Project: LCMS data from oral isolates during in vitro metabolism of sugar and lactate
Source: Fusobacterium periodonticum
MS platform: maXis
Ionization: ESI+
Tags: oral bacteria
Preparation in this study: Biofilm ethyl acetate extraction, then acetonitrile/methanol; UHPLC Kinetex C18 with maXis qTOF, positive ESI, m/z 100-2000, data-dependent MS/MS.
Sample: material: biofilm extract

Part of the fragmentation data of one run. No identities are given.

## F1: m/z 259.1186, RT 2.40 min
103.0774	88
105.0684	59
107.0513	100
117.0919	81
123.1155	81
136.0741	59
137.0567	56
143.0432	60
164.0391	85
171.0272	69
175.9948	59
180.1002	69
181.0951	75
190.1177	71
204.9936	76
205.8950	83
207.0331	71
213.0031	63
217.0800	72
219.0473	80
219.1075	67
227.1070	84
231.0590	69
233.1282	65
237.0385	61
238.0722	79
257.0603	99
257.2451	79

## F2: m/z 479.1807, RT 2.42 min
112.9831	10
165.0193	10
170.9960	10
189.0217	15
207.0551	13
225.0466	15
225.0751	10
225.1140	11
231.1041	12
251.0818	100
252.0878	20
274.0816	14
274.9356	13
285.2840	13
292.0891	19
293.0895	12
315.0410	12
324.0950	12
348.0130	11
377.1486	10
384.0400	11
413.1594	10
416.1461	11
435.1677	12
436.0899	10
438.9789	12
450.1488	16
461.1812	11

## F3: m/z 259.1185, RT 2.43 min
103.0815	5
105.0671	5
107.0716	5
110.9740	4
124.9885	4
136.0770	5
157.0520	5
163.1532	4
164.9094	4
182.0847	4
183.0824	4
185.9614	4
189.0217	5
191.0148	4
193.0237	5
198.0748	4
201.1085	5
214.0966	4
216.2013	4
219.1139	6
221.0210	4
225.0483	5
233.0507	4
235.0480	5
235.1182	5
243.1069	6
257.2467	5
259.1153	100

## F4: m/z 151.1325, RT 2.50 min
91.0521	10
103.0572	9
104.0516	8
105.0385	10
105.0685	26
108.0790	12
110.0066	9
113.0212	4
113.9625	4
118.9752	7
120.0772	7
121.0836	7
124.0126	8
128.0171	7
132.0016	7
133.0639	10
134.0054	11
134.0971	19
135.1035	100
136.1112	10
137.1102	10
148.1072	9
151.1288	25

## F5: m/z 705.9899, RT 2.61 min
130.9953	16
189.0217	14
207.0360	11
231.0318	12
243.0542	11
265.0701	11
304.7901	12
337.0227	12
367.9375	14
388.8756	16
391.1355	10
401.9105	12
423.0396	11
435.0682	13
462.7853	12
466.9991	12
493.0405	14
498.0066	15
518.0041	14
535.9745	10
540.0228	14
558.2523	11
579.6221	13
602.0057	14
622.0292	13
644.0066	100
645.0103	27
702.9423	10

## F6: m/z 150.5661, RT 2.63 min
92.8959	6
103.0553	9
104.0070	5
105.0680	9
106.0650	4
111.0097	5
120.0798	9
122.0931	6
126.9991	6
128.0244	6
128.9827	6
132.0036	8
133.8373	3
134.0954	34
135.1044	100
136.1053	4
136.9705	4
137.0404	6
148.0346	5
148.1048	4

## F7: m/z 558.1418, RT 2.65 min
167.0829	20
207.0352	19
229.0978	12
229.9985	18
255.0652	19
267.0479	30
283.0215	19
285.0576	43
286.0555	14
301.0277	16
303.0278	17
303.0681	51
304.0691	30
327.2185	13
330.0435	20
346.1150	12
348.0507	100
349.0530	36
391.1594	13
415.0266	13
444.5398	30
445.0377	17
449.1090	13
495.1451	19
496.1470	12
510.1086	34
511.1169	34
558.1399	25

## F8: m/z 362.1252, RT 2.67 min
125.0696	13
132.1020	8
135.0049	11
153.1029	8
181.0963	100
182.1021	16
189.0328	9
190.0273	8
190.0602	8
200.0717	9
209.0698	21
219.0426	16
229.0997	32
237.0527	17
238.0553	11
242.0841	12
248.0749	13
249.0720	8
250.0729	8
254.0254	11
255.0647	18
257.0786	64
258.0783	8
267.0434	31
285.0584	56
291.0710	12
303.0678	27
304.0863	13

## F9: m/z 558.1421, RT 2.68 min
146.0596	17
181.0954	25
189.0574	18
237.0551	46
239.0499	25
251.0823	25
255.0690	26
267.0461	35
285.0568	70
286.0620	28
298.0150	18
300.0489	17
303.0707	46
304.0679	22
321.0800	16
327.2220	21
328.2357	22
329.2389	19
330.0491	20
348.0525	100
349.0487	22
417.1128	19
444.5432	52
450.0984	17
453.5503	19
495.1404	18
511.1070	25
519.9974	22

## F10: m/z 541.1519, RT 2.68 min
211.0154	13
239.2284	13
251.0822	13
253.1412	15
255.0649	23
267.0442	61
268.0496	17
273.0801	12
278.0863	18
285.0597	100
303.0690	98
304.0692	17
305.0600	14
313.2151	13
314.0583	12
314.0847	14
321.0746	21
331.0633	87
332.0639	22
349.0779	13
353.0882	12
453.1050	12
494.8852	14
495.1380	89
496.1447	25
497.1309	17
511.1541	15
521.2098	12

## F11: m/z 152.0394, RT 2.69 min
91.0521	9
103.0512	7
105.0698	21
105.9953	5
106.0711	7
107.0737	8
110.0085	7
112.0046	8
115.0487	5
116.9305	6
117.0705	6
120.0787	13
122.0909	3
123.0471	7
126.0187	8
132.0032	7
133.0947	7
134.0958	34
135.1040	100
135.1436	7
136.1066	29
137.1359	6
139.0490	7
143.0290	6
146.0605	11
150.0146	10
150.1277	65
152.0372	9

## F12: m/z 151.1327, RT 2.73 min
91.0559	4
94.0619	8
103.0572	6
105.0685	13
106.0711	6
107.0717	6
110.0047	10
110.9719	4
120.0792	12
121.0858	5
124.0736	7
132.0037	11
134.0954	33
135.0788	5
135.1038	100
136.1076	12
147.0555	5
148.1096	4
151.1301	33

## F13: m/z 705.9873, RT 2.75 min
140.9988	9
281.0643	12
282.0728	13
314.0174	14
363.0294	9
400.9056	12
418.4834	14
437.1128	9
441.9945	7
455.9860	8
463.9290	8
471.9535	9
487.9101	7
517.4814	12
561.9911	7
573.8389	12
579.9622	11
582.0188	18
586.8601	9
600.1102	12
602.0153	20
624.0479	13
631.0074	11
644.0053	100
645.0096	43
645.5226	9
647.4354	8
691.0156	7

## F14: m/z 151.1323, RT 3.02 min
91.0540	5
93.0724	7
97.0088	6
98.0249	8
104.0541	6
105.0698	16
108.9850	6
111.0097	4
116.9327	6
119.0751	6
120.0282	7
120.0810	4
120.1045	5
128.0193	6
132.0052	6
133.9547	4
134.0951	47
135.1042	100
135.9847	4
136.1077	8
137.1154	7
138.0861	6
139.8880	6
148.1111	6
151.1289	25

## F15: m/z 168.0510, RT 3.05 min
91.0161	34
98.0525	37
103.0532	42
109.0586	42
110.0055	36
110.9782	43
111.0642	38
115.0537	43
118.0653	49
120.0806	38
123.0935	29
125.9861	40
128.0419	48
128.0621	45
128.9510	100
138.0394	43
139.1194	35
140.0505	43
140.9445	34
141.1336	41
143.9994	75
144.0280	54
145.0425	37
151.9980	32
154.9913	36
158.0337	37
159.0461	54
168.0499	47

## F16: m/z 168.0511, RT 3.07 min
95.0004	54
98.0525	34
104.0618	45
106.0691	38
107.0482	54
109.0765	44
111.0768	36
115.0530	41
125.9861	61
130.0644	42
136.0033	38
136.9636	43
138.0230	36
141.1053	33
143.0648	34
145.0090	48
145.0569	45
148.0080	39
150.0390	45
151.0035	43
152.0594	51
159.0110	33
159.0386	52
161.0452	65
161.9987	51
165.0041	36
166.0821	42
168.0499	100

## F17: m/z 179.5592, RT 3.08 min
96.9697	11
106.0650	12
107.0493	13
117.0662	15
119.0100	11
128.0442	29
128.9533	12
132.0063	13
137.0474	11
138.0791	10
142.0620	10
142.9386	11
145.0439	11
148.0225	13
150.0390	24
155.0012	12
158.0363	13
158.9056	11
159.0499	18
160.0718	12
167.0221	15
168.0470	100
169.0573	13
169.0861	12
170.0501	11
172.0047	10
172.0282	10
177.0541	63

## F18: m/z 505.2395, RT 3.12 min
154.0167	3
193.1345	3
212.1502	3
249.0888	21
251.1472	3
253.0843	3
267.1010	33
285.1128	36
294.0806	3
295.0953	58
296.1033	6
299.1373	4
303.1214	19
304.1220	7
305.1281	4
313.1071	100
314.1056	16
315.1070	3
315.1353	3
331.1155	90
332.1188	17
333.1206	3
345.1378	3
346.1372	3
414.1352	3
459.2410	4
478.2542	4
489.2520	4

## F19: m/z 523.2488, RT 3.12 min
160.0013	16
166.9681	15
211.0148	22
223.0140	18
229.0360	29
249.0913	23
267.0970	54
283.0688	19
285.0899	34
285.1091	38
295.0937	36
303.1201	43
311.0740	23
312.0635	16
312.0859	15
313.1068	74
314.1090	19
329.0788	67
330.0885	20
331.1167	75
348.1074	23
418.1503	16
475.1985	18
493.2091	61
494.2101	16
505.2319	100
506.2400	29
523.2493	58

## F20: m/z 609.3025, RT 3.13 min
179.0017	9
189.0225	75
190.0246	16
197.0176	11
207.0314	88
208.0338	16
225.0435	61
248.1192	11
249.0858	11
255.9640	11
283.0700	11
295.1429	13
295.1977	10
302.9897	9
353.0882	11
375.1958	9
397.2007	10
399.1595	100
399.2142	9
400.1603	17
401.1594	13
402.1528	14
403.1885	12
417.1685	91
418.1708	29
487.7391	11
502.2663	13
520.2108	12

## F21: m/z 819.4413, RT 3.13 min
188.9142	2
189.0216	44
190.0241	5
207.0323	61
208.0352	6
225.0421	19
226.0440	2
233.1264	5
234.1281	2
352.1577	2
399.1578	100
400.1608	27
401.1650	6
415.0760	4
416.0734	2
417.1688	79
417.2252	3
418.1718	17
419.1113	3
421.1522	2
435.1732	4
607.2000	3
607.3479	3
608.2071	2
609.2931	85
610.2948	40
611.2988	9
627.3016	3

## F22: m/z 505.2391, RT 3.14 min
165.1371	5
189.0481	4
206.1008	4
242.1089	4
245.0192	4
249.0889	21
267.1020	20
268.1031	9
285.1113	28
286.1184	6
295.0965	39
296.1002	5
297.1324	6
299.2015	4
303.1208	25
304.1216	7
311.0796	4
312.0916	4
313.1054	100
314.1077	19
317.1253	4
321.1213	5
331.1157	70
332.1167	18
333.1229	4
349.1154	4
378.0654	4
477.2387	5

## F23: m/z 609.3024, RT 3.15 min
145.0330	11
189.0209	53
207.0306	83
225.0401	79
234.1277	18
239.0591	12
244.9724	13
255.9704	15
263.0619	11
264.8629	13
271.1246	12
303.0798	14
307.9672	11
309.0753	16
343.2368	13
350.8965	13
390.7816	13
399.1569	100
400.1591	23
401.1696	14
403.0846	13
403.1925	12
414.7105	13
415.1483	13
417.1719	95
418.1673	27
430.6794	14
544.9876	12

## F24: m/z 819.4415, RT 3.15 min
189.0208	44
207.0329	29
225.0455	29
252.1385	14
362.9084	13
397.0450	21
399.1592	100
400.1593	21
400.2448	12
401.9666	12
417.1686	80
418.1695	24
421.2081	15
422.4384	15
435.1805	20
493.1203	15
500.6752	13
503.5203	14
514.1281	13
518.0796	13
526.2471	14
543.1169	12
575.6238	13
605.2897	15
609.2943	68
610.2981	28
611.2906	20
612.3087	16

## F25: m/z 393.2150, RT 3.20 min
105.0753	59
121.0661	44
130.9475	47
149.0209	74
170.9076	43
175.9157	39
181.0951	43
185.1158	46
192.9492	40
195.0392	44
205.0792	40
247.9342	46
267.0959	100
279.9712	47
302.0308	40
308.9913	45
313.9435	40
317.2102	48
330.0991	40
336.0043	43
338.9986	51
347.2710	42
349.0051	48
349.1390	50
351.3924	43
355.2341	42
361.3102	42
369.0723	49

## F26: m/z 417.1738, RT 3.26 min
134.9795	7
138.1255	6
158.9910	8
181.0123	7
189.0196	14
205.0793	10
206.9303	13
207.0301	12
207.0563	8
209.0806	7
211.1437	100
225.0467	15
249.0967	10
281.0947	7
289.0615	7
297.1294	9
313.0558	7
313.2072	9
313.7357	7
322.1064	8
354.2373	8
357.1310	7
381.1831	7
383.1934	8
399.2183	7
400.1541	14
407.0059	9
415.1025	7

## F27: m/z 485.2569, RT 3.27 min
176.0694	10
180.0390	12
183.1517	21
189.0174	15
193.1263	14
207.0369	14
211.1472	16
212.1387	10
233.1361	13
248.1320	11
250.1203	10
251.1378	10
255.0988	10
284.9953	10
291.1276	19
293.1266	19
353.1594	10
372.1720	10
399.1627	17
417.1646	13
437.2486	12
445.0337	11
445.2395	11
460.5408	10
464.5487	12
466.2451	15
483.2531	37
485.2499	100

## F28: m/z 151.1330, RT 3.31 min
105.0683	15
107.0676	4
110.0118	2
111.0139	4
114.0178	6
116.0563	5
116.9241	2
117.0554	3
119.0708	4
120.0799	8
121.0749	4
124.0736	3
128.0205	5
128.9872	4
130.0132	5
130.9635	2
132.0036	7
134.0124	3
134.0967	24
135.1033	100
136.1068	5
148.1194	3
149.1091	4
151.1321	19

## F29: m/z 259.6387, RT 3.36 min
103.0533	11
109.9972	9
123.0582	9
124.0358	9
139.0725	9
147.0387	8
165.1371	13
168.1382	9
180.0336	8
182.0553	8
198.0302	8
207.0435	17
211.1404	9
221.0538	9
221.1012	8
222.0907	9
230.1156	22
239.1228	18
240.1435	8
248.1266	84
248.1788	10
248.2823	9
249.0994	11
249.1328	8
250.0919	8
251.1756	10
257.1336	100
258.1164	8

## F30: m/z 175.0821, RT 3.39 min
104.0273	25
109.0786	29
120.0566	29
123.9872	23
124.0338	28
124.1091	25
127.9985	24
128.9986	26
131.0022	29
132.0059	50
132.0521	32
132.9616	28
133.9986	25
134.0541	34
136.0057	25
143.0593	100
150.0136	26
150.0488	24
152.0629	77
152.1257	32
157.0172	23
158.0038	23
161.0694	83
165.1344	29
166.1449	32
169.0275	23
170.0735	33
173.0774	29

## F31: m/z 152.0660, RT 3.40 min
96.9913	5
97.9324	4
103.0508	6
105.0688	14
106.0610	3
109.0745	5
119.0665	3
120.0801	7
122.0580	5
125.0755	6
126.0478	4
126.9700	5
128.9873	3
132.0045	4
133.0626	3
134.0943	16
134.1138	6
135.1037	39
135.8966	2
136.1080	12
138.0745	3
139.0608	4
148.1122	5
150.1276	100

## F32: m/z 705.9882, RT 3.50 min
247.0576	9
319.1522	7
322.0135	8
365.3123	9
389.4570	7
390.9312	7
404.4723	10
414.9699	8
432.8712	8
433.3723	8
434.9190	8
436.9842	8
437.4378	9
438.9042	8
439.0043	7
450.9391	8
497.9981	9
544.5649	7
582.0265	7
593.4164	8
602.0177	14
644.0095	100
644.2207	11
645.0087	12
646.0151	9
654.6924	8
685.9730	8
705.9817	13

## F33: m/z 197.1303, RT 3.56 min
100.9269	12
117.9378	16
122.0470	12
125.9875	11
126.0366	15
126.0902	15
126.9633	9
132.0773	10
134.8200	6
134.9795	10
138.1002	15
138.9505	11
154.0735	9
154.9418	15
155.0781	9
155.9741	12
163.1205	15
164.0061	17
169.1373	10
174.9615	10
179.0766	12
179.1082	13
179.9669	6
186.9998	10
190.0274	10
195.0365	8
197.1285	100

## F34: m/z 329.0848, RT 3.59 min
111.1146	7
136.0043	6
159.0095	9
169.0053	6
169.1404	8
172.0292	7
173.0660	6
177.0073	7
187.0150	8
246.0795	9
249.0867	7
251.0921	7
255.0287	6
256.0410	9
257.0796	7
267.1093	7
268.1030	7
274.0782	6
281.0612	7
283.0750	68
286.2809	7
301.0847	100
302.0883	15
319.0939	82
320.0990	26
321.0970	8
327.2319	7
329.0802	69

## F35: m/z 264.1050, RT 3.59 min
108.9581	31
111.0600	27
117.0341	30
120.0413	31
120.0817	51
128.9804	30
129.0528	28
142.0395	30
154.0731	54
159.0421	28
160.0502	88
168.9826	27
169.0582	34
182.0499	27
189.0358	31
190.0547	29
199.0602	100
200.0641	31
213.0816	47
214.0385	31
217.0775	38
217.1340	28
218.0842	34
227.0777	27
242.0191	41
245.1302	68
246.1273	52
262.0958	99

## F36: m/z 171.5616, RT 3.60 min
91.0517	15
106.0302	10
110.9720	8
115.0487	8
117.0360	8
117.0662	7
120.0435	7
122.0294	9
125.0687	8
125.9855	9
128.0442	7
129.0503	9
131.0887	8
132.0024	7
134.0630	7
142.0393	16
142.0620	7
143.0409	7
143.0790	8
146.0533	15
149.9927	8
151.0456	14
160.0164	11
160.0510	100
161.0553	16
162.0494	8
166.0770	9
169.0564	52

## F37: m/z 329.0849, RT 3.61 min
124.0382	10
150.1294	11
153.9870	12
154.0230	11
164.0009	11
169.0047	24
184.9480	10
202.0891	10
204.0459	10
214.0647	10
217.0421	10
246.0837	14
250.0004	12
264.0911	15
266.0691	21
267.1107	13
268.1098	12
269.1293	11
281.0764	11
283.0734	43
301.0843	100
302.0897	24
310.0907	10
313.1020	12
319.0970	49
321.0962	17
327.1023	11
327.2264	13

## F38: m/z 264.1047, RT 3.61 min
119.0751	7
120.0771	7
131.0454	6
137.0474	7
138.0651	8
160.0164	7
160.0510	14
168.0473	6
168.9981	7
169.0529	11
172.0543	6
174.9882	6
177.0261	8
189.0190	14
190.0575	8
197.0678	6
199.0620	7
202.1118	6
218.0724	8
219.0492	7
223.0942	6
236.0775	7
241.1437	7
245.1317	12
256.1136	7
262.0993	11
262.2426	6
264.1016	100

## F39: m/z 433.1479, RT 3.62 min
123.9407	48
146.9977	45
147.9789	39
171.0247	44
182.0580	51
189.0210	61
189.1011	48
191.0795	42
207.0342	48
217.9607	50
225.0454	62
229.0638	55
259.1386	42
265.1026	55
277.0418	59
281.0748	71
284.0183	43
287.1460	38
301.0822	55
302.0913	41
311.0938	52
315.1542	52
319.0946	100
347.0856	48
368.0751	42
386.2351	39
388.4207	45
412.0803	57

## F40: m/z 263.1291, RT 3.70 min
109.1015	56
119.0382	49
120.0828	51
129.0709	48
136.0611	48
136.0738	39
144.0400	65
148.0710	48
170.0501	63
173.0116	44
175.0300	42
177.0076	42
177.9860	76
186.1000	60
188.1036	43
189.0191	48
195.0365	41
202.1090	49
209.0340	42
216.1078	39
217.0728	49
220.0341	45
224.0018	52
234.1277	49
241.1468	51
245.0721	44
254.0794	40
261.1296	100

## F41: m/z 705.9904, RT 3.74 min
260.9775	11
337.1069	9
377.4271	11
388.9778	12
438.9415	14
441.9320	9
495.3722	10
499.1977	9
512.2839	11
554.1035	12
554.8157	10
567.9145	9
582.0124	14
597.4905	9
598.9752	11
602.0222	29
606.0193	11
618.1362	9
642.8661	9
643.7898	9
644.0053	100
645.0150	12
645.9869	10
646.0237	11
647.1927	12
666.6569	9
685.8569	10
686.9884	9

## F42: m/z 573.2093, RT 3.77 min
146.0005	3
206.9303	3
225.1143	3
245.1241	5
283.0745	80
284.0768	9
301.0857	96
302.0893	23
319.0959	65
320.0980	18
321.0878	4
327.0606	3
327.2295	13
328.2317	4
329.0805	100
329.1267	5
330.0121	3
330.0802	17
331.1111	6
332.0727	3
345.2419	3
347.0893	65
348.0927	17
349.0930	3
452.5452	8
527.1960	16
528.1974	7
544.1288	3

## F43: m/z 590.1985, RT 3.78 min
163.0772	16
186.9917	16
221.0184	17
223.0943	16
246.1323	17
256.0023	20
259.0235	17
264.0998	20
267.1091	17
283.0744	35
299.0446	33
301.0851	79
315.0565	29
317.0590	100
318.0607	25
319.1004	30
334.0448	17
344.2221	16
345.0557	90
346.0693	62
347.0546	35
364.0770	57
366.0855	29
378.1701	16
411.1681	23
543.1664	35
544.1714	29
590.1901	24

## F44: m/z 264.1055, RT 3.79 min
91.0528	24
103.0539	31
120.0812	41
125.0689	35
129.0523	27
136.0071	36
137.0482	32
137.0708	24
138.0578	25
150.0379	23
151.0447	30
153.0657	54
154.0736	46
155.0286	23
159.0104	44
160.0517	90
169.0053	43
169.0558	37
172.1113	37
186.0198	23
190.0584	34
199.0629	96
199.1236	23
211.0348	28
213.0818	26
217.1359	25
227.0751	26
245.1290	100

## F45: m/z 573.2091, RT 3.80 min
245.1236	3
267.1106	4
283.0750	70
284.0768	10
285.0818	4
301.0846	100
302.0890	22
303.0858	3
319.0962	72
320.0981	6
321.0990	3
323.0844	3
327.0803	4
327.2279	6
329.0793	83
329.2355	5
330.0826	18
331.0870	5
331.1096	4
331.2360	4
333.1100	3
337.1072	3
347.0902	89
348.0945	21
452.5515	6
527.1951	22
528.2039	7
573.2017	5

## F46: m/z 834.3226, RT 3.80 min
173.1185	6
267.1051	9
283.0765	15
299.0482	20
300.0454	7
301.0854	29
302.0842	6
315.0607	6
317.0563	30
319.0571	11
319.0965	11
344.0533	6
345.0529	37
346.0716	74
347.0650	19
364.0805	100
365.0822	17
542.1622	8
543.1657	18
544.1604	10
545.1679	18
546.1700	8
588.1841	8
589.1747	11
590.1882	92
591.1914	28
592.1894	10
594.1698	7

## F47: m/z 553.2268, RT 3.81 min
120.0808	21
235.0545	13
236.0527	14
245.1307	43
264.0985	64
267.1024	13
289.0918	31
301.0868	19
306.1170	66
307.1016	23
308.1040	13
309.0985	23
309.1455	18
309.1870	13
325.1135	46
326.1170	13
327.1083	86
328.1099	21
329.1092	14
358.1550	13
364.0811	12
364.1419	12
371.1067	21
395.1412	14
442.1607	20
462.1661	13
533.2087	23
551.2230	100

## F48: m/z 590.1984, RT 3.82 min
175.9923	13
189.0246	12
242.9737	15
248.9883	12
277.2507	14
283.0756	47
299.0498	18
301.0846	97
302.0898	40
305.0336	16
316.0595	15
317.0551	23
318.0575	15
319.0960	17
319.2269	14
320.0994	20
344.2328	12
345.0489	73
346.0695	52
347.0653	24
348.0677	13
364.0809	100
365.0837	31
478.2526	13
526.2654	12
544.1517	15
558.9912	14
569.1675	13

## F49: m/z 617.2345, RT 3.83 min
232.9841	24
245.1251	29
246.9232	27
247.9939	26
252.9925	27
267.9402	30
288.9431	24
289.9372	42
295.9710	25
309.1139	25
309.9487	27
333.9356	24
346.0743	26
352.9475	42
373.1110	24
374.1096	25
391.1112	52
391.9612	25
393.9673	100
413.9734	54
414.9659	41
415.9855	28
457.9801	37
469.5231	32
475.9955	80
477.9855	35
540.0012	96
558.0193	44

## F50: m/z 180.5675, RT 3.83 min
91.0528	9
97.9678	10
98.0959	8
101.9511	15
129.0189	9
129.0518	10
130.0472	11
131.0387	10
134.9748	8
137.0488	12
138.0557	20
141.0202	10
141.9605	8
142.0450	10
143.0707	10
149.0267	9
151.0465	27
151.1210	9
154.0587	10
156.0312	9
160.0521	100
160.1600	8
164.9837	10
168.0448	9
169.0569	53
170.0891	9
179.0017	9
179.0576	9

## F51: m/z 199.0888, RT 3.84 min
103.0525	10
115.0530	5
118.0642	5
128.9488	5
129.0596	5
130.0644	19
138.9625	5
144.0764	13
146.0678	6
154.0638	13
156.0660	5
156.9598	5
157.0732	5
158.9682	7
160.9909	6
161.0452	7
163.9908	6
169.0783	5
169.1343	7
172.0073	8
181.9828	6
182.0861	6
182.9371	8
183.0987	5
184.0667	7
186.0159	6
197.1254	8
199.0868	100
